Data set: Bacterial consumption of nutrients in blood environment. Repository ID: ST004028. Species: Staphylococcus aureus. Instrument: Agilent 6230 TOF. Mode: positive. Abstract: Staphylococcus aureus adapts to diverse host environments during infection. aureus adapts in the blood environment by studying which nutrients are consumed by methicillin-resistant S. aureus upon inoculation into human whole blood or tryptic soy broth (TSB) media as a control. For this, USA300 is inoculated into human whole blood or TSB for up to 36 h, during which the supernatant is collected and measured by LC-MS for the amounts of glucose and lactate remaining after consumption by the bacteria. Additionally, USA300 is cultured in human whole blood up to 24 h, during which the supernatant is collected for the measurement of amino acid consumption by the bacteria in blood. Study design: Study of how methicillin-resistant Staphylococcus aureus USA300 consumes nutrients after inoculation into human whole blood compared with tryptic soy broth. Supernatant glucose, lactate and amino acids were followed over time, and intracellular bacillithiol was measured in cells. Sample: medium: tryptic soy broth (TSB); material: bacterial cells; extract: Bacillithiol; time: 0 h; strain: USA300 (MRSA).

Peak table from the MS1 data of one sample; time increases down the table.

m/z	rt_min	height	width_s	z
617.330	13.68	1.2e4	29	-
313.274	13.68	1.2e4	13	-
429.266	13.68	1.0e4	13	-
323.173	13.68	9.3e3	11	-
327.142	13.68	8.4e3	17	-
228.210	13.68	8.2e3	5	-
431.265	13.68	7.7e3	12	-
215.120	13.70	2.4e4	137	-
300.290	13.70	1.7e4	13	-
254.233	13.70	9.1e3	13	-
336.303	13.70	8.5e3	6	-
276.078	13.70	8.3e3	41	-
492.329	13.70	7.5e3	10	-
399.307	13.70	7.5e3	10	-
246.673	13.71	1.3e4	13	-
268.223	13.71	9.0e3	11	-
276.999	13.71	7.8e3	4	-
239.159	13.73	3.2e4	11	-
143.643	13.73	1.2e4	12	-
170.072	13.73	9.4e3	6	-
134.627	13.73	9.3e3	10	-
219.059	13.73	8.7e3	42	-
625.341	13.73	8.7e3	15	-
272.094	13.73	8.4e3	17	-
297.164	13.73	8.4e3	22	-
273.085	13.73	8.0e3	5	-
158.079	13.73	7.9e3	16	-
599.392	13.75	3.0e4	12	1
643.348	13.75	2.6e4	15	1
335.297	13.75	1.5e4	13	-
309.151	13.75	1.1e4	13	-
262.094	13.75	1.0e4	26	-
418.261	13.75	9.0e3	18	-
287.093	13.75	7.9e3	32	-
218.152	13.75	7.1e3	22	-
150.648	13.76	1.6e4	16	-
233.082	13.76	1.3e4	10	-
417.268	13.76	1.2e4	25	-
269.246	13.76	1.1e4	46	-
246.118	13.76	1.0e4	13	-
383.152	13.76	9.3e3	17	-
322.193	13.78	2.6e4	13	-
230.174	13.78	8.1e3	156	-
265.187	13.80	1.3e4	13	-
227.225	13.80	1.1e4	16	-
263.172	13.80	9.7e3	12	-
279.214	13.80	8.8e3	59	-
520.344	13.80	8.5e3	12	-
254.113	13.80	8.0e3	27	-
413.232	13.80	7.4e3	12	-
327.126	13.81	1.0e4	11	-
280.188	13.81	8.8e3	13	-
270.113	13.83	1.0e4	10	-
277.142	13.83	1.0e4	26	-
191.062	13.83	9.4e3	9	-
147.013	13.83	7.1e3	8	-
293.146	13.85	2.2e4	12	-
216.074	13.85	1.0e4	12	-
228.205	13.85	8.4e3	10	-
329.300	13.85	7.5e3	14	-
281.163	13.86	1.3e4	28	-
335.187	13.86	9.4e3	13	-
283.267	13.88	3.0e4	19	-
142.133	13.88	1.8e4	15	-
262.097	13.88	1.1e4	43	-
238.151	13.88	8.4e3	19	-
349.311	13.88	7.1e3	13	-
222.114	13.90	1.1e4	8	-
520.349	13.90	9.0e3	14	-
459.309	13.90	8.4e3	15	-
191.065	13.91	9.8e3	18	-
255.237	13.91	7.3e3	19	-
205.062	13.93	1.3e4	14	-
281.247	13.93	1.1e4	55	-
277.001	13.93	8.0e3	61	-
182.993	13.93	8.0e3	21	-
235.123	13.95	1.9e4	18	-
335.191	13.95	9.9e3	11	-
236.090	13.95	9.4e3	9	-
322.198	13.96	1.9e4	19	-
328.297	13.96	1.3e4	10	-
669.364	13.96	1.1e4	25	-
326.304	13.96	1.1e4	13	-
317.120	13.96	1.1e4	19	-
163.657	13.98	1.6e4	19	-
266.236	13.98	1.1e4	13	-
287.089	13.98	7.5e3	8	-
172.083	13.98	7.2e3	9	-
278.213	14.00	2.3e4	134	-
295.208	14.00	2.2e4	66	-
270.112	14.00	1.3e4	107	-
327.146	14.00	8.4e3	20	-
327.294	14.00	7.7e3	16	-
158.993	14.01	1.0e4	15	-
219.060	14.01	7.4e3	13	-
279.149	14.03	1.6e4	29	-
252.989	14.03	1.5e4	59	-
445.296	14.03	1.2e4	18	-
273.086	14.03	7.9e3	6	-
189.061	14.03	7.4e3	18	-
